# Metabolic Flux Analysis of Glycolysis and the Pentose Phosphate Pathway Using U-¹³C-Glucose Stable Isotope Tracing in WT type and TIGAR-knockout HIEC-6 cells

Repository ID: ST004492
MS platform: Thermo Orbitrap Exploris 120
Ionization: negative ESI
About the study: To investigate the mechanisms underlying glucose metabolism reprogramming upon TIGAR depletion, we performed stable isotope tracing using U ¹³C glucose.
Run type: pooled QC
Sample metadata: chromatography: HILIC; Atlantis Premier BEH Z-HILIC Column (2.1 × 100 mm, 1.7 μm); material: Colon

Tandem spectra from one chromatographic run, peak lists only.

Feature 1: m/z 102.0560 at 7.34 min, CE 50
major, >15%: 73.9999	91.9247.

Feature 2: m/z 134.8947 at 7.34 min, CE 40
major, >15%: 134.8948. minor, <15%: 66.0098	93.0206	99.9259	108.0316.

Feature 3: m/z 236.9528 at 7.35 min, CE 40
major, >15%: 59.0139	116.9286. minor, <15%: 60.0171	89.9782	99.9257	100.9337	133.9681	144.9059	158.8930	162.9161	177.9033	177.9583	178.9102	187.9226	201.0711	202.0788	203.0868.

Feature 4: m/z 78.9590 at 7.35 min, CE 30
major, >15%: 78.9592. minor, <15%: 57.0922	61.7943	62.6402	74.3342.

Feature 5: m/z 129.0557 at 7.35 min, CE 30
major, >15%: 78.0679	129.0572.

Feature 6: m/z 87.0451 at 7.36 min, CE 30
major, >15%: 87.0092	87.0453.

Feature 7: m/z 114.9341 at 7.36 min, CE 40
major, >15%: 97.9314	114.9342. minor, <15%: 81.9927	99.9259.

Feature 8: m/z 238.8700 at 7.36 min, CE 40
major, >15%: 59.0139	116.9285	201.0715	202.0788	203.0870	223.0283	238.8707. minor, <15%: 74.9907	91.0223	99.9270	115.9210	117.9293	118.9273	160.8927	164.9176	194.9062	220.8613	223.0538.

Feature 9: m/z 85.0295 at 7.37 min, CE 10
major, >15%: 63.0913	85.0297.

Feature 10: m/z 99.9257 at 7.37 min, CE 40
major, >15%: 99.9259. minor, <15%: 52.9040	54.8740	95.3978.

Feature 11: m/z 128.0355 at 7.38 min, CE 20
major, >15%: 128.0353. minor, <15%: 99.9948.

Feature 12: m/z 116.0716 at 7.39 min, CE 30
major, >15%: 99.9258	116.0717.

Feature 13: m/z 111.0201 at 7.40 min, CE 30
major, >15%: 65.3934	111.0201. minor, <15%: 53.8080	69.1038	73.8718	99.6223.

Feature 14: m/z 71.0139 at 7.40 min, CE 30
major, >15%: 68.8744	71.0137.

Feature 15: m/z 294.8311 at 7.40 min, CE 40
major, >15%: 116.9287	201.0716	202.0788	203.0869	259.8188	276.8211	294.8311. minor, <15%: 159.8932	176.8962	194.9064	202.9787	244.8318.

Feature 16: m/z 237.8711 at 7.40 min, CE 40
major, >15%: 59.0139	116.9286	117.9290	201.0715	202.0788	203.0869	237.8715. minor, <15%: 60.0173	61.9885	118.8539	157.8693	159.8934	163.9167	178.9064	194.0820	219.8611.

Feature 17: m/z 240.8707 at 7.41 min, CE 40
major, >15%: 162.8935	201.0718	202.0788	203.0869	240.8710. minor, <15%: 59.0138	222.8604	225.0258.

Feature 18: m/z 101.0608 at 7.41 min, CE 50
major, >15%: 101.0608. minor, <15%: 84.9516.

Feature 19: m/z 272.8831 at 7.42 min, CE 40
major, >15%: 116.9287	272.8835. minor, <15%: 99.9264	201.0717	202.0788	203.0873	236.8622	254.8739.

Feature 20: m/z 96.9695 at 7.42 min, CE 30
major, >15%: 78.9592	96.9697. minor, <15%: 76.9697.

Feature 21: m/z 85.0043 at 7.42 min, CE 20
major, >15%: 54.6710	67.1624.

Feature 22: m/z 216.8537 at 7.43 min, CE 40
major, >15%: 59.0138	116.9286	199.8510	202.0788	203.0868	216.8537. minor, <15%: 99.9256	174.9922	201.0709.

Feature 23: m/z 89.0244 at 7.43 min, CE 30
major, >15%: 89.0245. minor, <15%: 62.4135.

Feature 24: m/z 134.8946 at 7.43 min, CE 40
major, >15%: 134.8948. minor, <15%: 66.0098	93.0208	99.9259	108.0315.

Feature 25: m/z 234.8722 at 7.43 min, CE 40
major, >15%: 59.0139	234.8723. minor, <15%: 87.9829	114.9340	131.9727	156.8952	175.9628	190.9859	201.0719	202.0788	203.0868.

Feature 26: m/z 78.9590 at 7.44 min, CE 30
major, >15%: 78.9591. minor, <15%: 55.7163	64.8455.

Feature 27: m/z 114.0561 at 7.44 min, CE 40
major, >15%: 97.9315	114.0560.

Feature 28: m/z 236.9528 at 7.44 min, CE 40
major, >15%: 59.0139	116.9286	202.0788	203.0871. minor, <15%: 60.0173	89.9782	99.9261	100.9333	133.9682	158.8933	162.9162	177.9036	177.9574	178.9109	192.9838	201.0712	202.0562	236.9499.

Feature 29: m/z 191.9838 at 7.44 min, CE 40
major, >15%: 59.0139. minor, <15%: 132.9706	174.9010	176.9615.

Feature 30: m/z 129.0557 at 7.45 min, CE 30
major, >15%: 80.9262	129.0556.

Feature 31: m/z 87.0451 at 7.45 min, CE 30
major, >15%: 87.0087	87.0451.

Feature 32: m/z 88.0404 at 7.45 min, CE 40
major, >15%: 88.0403. minor, <15%: 54.8325	63.0331.

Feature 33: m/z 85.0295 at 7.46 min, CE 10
major, >15%: 84.9513	84.9908	85.0044. minor, <15%: 85.0296.

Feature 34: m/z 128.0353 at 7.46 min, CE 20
major, >15%: 128.0355. minor, <15%: 69.9610.

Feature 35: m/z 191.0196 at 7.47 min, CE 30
major, >15%: 87.9831	131.9728	175.9609.

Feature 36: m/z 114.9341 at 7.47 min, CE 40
major, >15%: 97.9314	114.9342. minor, <15%: 84.9388	99.9259.

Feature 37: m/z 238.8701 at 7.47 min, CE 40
major, >15%: 59.0138	116.9285	201.0717	202.0788	203.0867	223.0283	238.8706. minor, <15%: 74.9909	91.0222	111.9688	115.9210	117.9287	118.9272	160.8922	179.9559	194.9059	202.9789	220.8604.

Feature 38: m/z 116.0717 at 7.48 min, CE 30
major, >15%: 99.9258	116.0718.

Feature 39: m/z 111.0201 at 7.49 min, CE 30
major, >15%: 111.0198. minor, <15%: 58.7766	60.1476	97.7754.

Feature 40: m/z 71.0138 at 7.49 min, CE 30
major, >15%: 55.8788	71.0139.

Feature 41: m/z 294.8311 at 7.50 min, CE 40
major, >15%: 116.9286	194.9061	201.0718	202.0788	203.0868	259.8182	276.8207	294.8319. minor, <15%: 78.9592	176.8955	212.9124	244.8312.

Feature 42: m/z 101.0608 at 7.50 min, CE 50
major, >15%: 101.0609. minor, <15%: 59.0140	79.9230.

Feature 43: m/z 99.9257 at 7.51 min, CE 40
major, >15%: 99.9259. minor, <15%: 59.7189	63.7771	64.3937	94.2540.

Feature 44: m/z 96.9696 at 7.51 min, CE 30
major, >15%: 78.9591	96.9696. minor, <15%: 80.1006.

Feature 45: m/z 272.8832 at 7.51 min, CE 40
major, >15%: 116.9286	272.8835. minor, <15%: 99.9261	201.0718	202.0788	203.0869	236.8619	254.8725.

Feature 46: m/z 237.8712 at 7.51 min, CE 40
major, >15%: 59.0139	116.9287	117.9288	201.0709	202.0788	203.0874	237.8713. minor, <15%: 60.0172	75.9172	96.8756	159.8934	163.9164	212.0905	219.8607.

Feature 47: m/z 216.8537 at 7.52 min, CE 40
major, >15%: 59.0138	116.9286	199.8509	202.0788	203.0866	216.8537. minor, <15%: 78.9592	96.9697	99.9262	174.9924	199.8755	201.0710.

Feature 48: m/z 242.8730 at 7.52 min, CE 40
major, >15%: 201.0714	202.0788	203.0868	242.8728. minor, <15%: 52.0764	164.8965.

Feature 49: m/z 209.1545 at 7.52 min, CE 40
major, >15%: 201.0718	202.0788	203.0868	209.1543. minor, <15%: 100.8965	134.8945	202.9784.

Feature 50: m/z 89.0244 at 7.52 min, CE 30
major, >15%: 89.0245. minor, <15%: 56.0483	71.9026.

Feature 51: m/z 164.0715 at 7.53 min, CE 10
major, >15%: 106.6546	147.0455	155.2754	164.0723.

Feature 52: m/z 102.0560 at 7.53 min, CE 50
major, >15%: 54.2715	62.9753	102.0565.

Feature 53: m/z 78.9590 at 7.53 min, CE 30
major, >15%: 78.9590. minor, <15%: 53.3438	56.9915	62.2426	74.8635	76.6202	76.9463.

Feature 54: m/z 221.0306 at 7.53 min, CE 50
major, >15%: 201.0714	202.0788	203.0867. minor, <15%: 59.0139	62.8986	78.9591	138.9110	156.9212	202.9782	207.0462.

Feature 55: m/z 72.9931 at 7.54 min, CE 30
major, >15%: 71.3645	72.9931.

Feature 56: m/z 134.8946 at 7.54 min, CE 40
major, >15%: 134.8948. minor, <15%: 66.0098	93.0207	99.9259	108.0316.

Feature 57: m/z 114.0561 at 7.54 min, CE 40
major, >15%: 97.9316	114.0562. minor, <15%: 54.8960	57.4905.

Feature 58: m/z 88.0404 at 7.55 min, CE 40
major, >15%: 88.0404. minor, <15%: 63.0143.

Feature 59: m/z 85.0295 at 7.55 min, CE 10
major, >15%: 57.9935	85.0296.

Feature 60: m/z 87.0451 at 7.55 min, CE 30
major, >15%: 52.4523	87.0453.

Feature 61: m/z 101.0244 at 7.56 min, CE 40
major, >15%: 52.9548	101.0245.

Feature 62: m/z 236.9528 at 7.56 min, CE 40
major, >15%: 59.0139	116.9287	202.0788	203.0873. minor, <15%: 60.0172	61.0181	89.9783	99.9258	100.9337	133.9680	158.8936	162.9155	177.9035	177.9584	178.9107	192.9842	194.9822	201.0714.

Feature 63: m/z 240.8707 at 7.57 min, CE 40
major, >15%: 201.0713	202.0788	203.0870	240.8708. minor, <15%: 59.0139	65.9365	162.8936	197.1548	225.0264.

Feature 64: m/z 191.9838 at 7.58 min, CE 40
major, >15%: 59.0140. minor, <15%: 61.0236	78.9591	132.9710	174.9028	176.9603.

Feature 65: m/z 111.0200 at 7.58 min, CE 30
major, >15%: 87.0648	111.0200.

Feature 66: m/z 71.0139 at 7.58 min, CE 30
major, >15%: 71.0140.

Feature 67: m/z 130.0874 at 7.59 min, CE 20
major, >15%: 130.0875. minor, <15%: 76.5903.

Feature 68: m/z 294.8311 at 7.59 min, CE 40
major, >15%: 116.9288	201.0713	202.0788	203.0869	259.8175	276.8205	294.8318. minor, <15%: 176.8963	194.9068	219.0852	244.8300.

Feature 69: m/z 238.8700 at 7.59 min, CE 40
major, >15%: 59.0139	115.9208	116.9287	201.0719	202.0788	203.0867	223.0286	238.8708. minor, <15%: 61.9885	74.9910	91.0222	117.9289	118.9276	142.9256	160.8932	194.9070	202.1028	220.8603.

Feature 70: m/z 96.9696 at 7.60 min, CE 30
major, >15%: 78.9591	96.9696. minor, <15%: 52.8071	68.5133.

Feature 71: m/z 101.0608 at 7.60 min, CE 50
major, >15%: 101.0609. minor, <15%: 52.5866	74.5728.

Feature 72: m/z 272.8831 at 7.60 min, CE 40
major, >15%: 116.9286	202.0788	203.0871	272.8835. minor, <15%: 99.9260	201.0708	236.8624	254.8734.

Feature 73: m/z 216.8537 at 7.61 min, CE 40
major, >15%: 59.0138	116.9286	199.8511	202.0788	203.0867	216.8539. minor, <15%: 99.9262	174.9923	193.8387	201.0714.

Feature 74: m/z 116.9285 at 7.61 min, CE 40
major, >15%: 100.9260. minor, <15%: 66.0097	90.0099	116.9289.
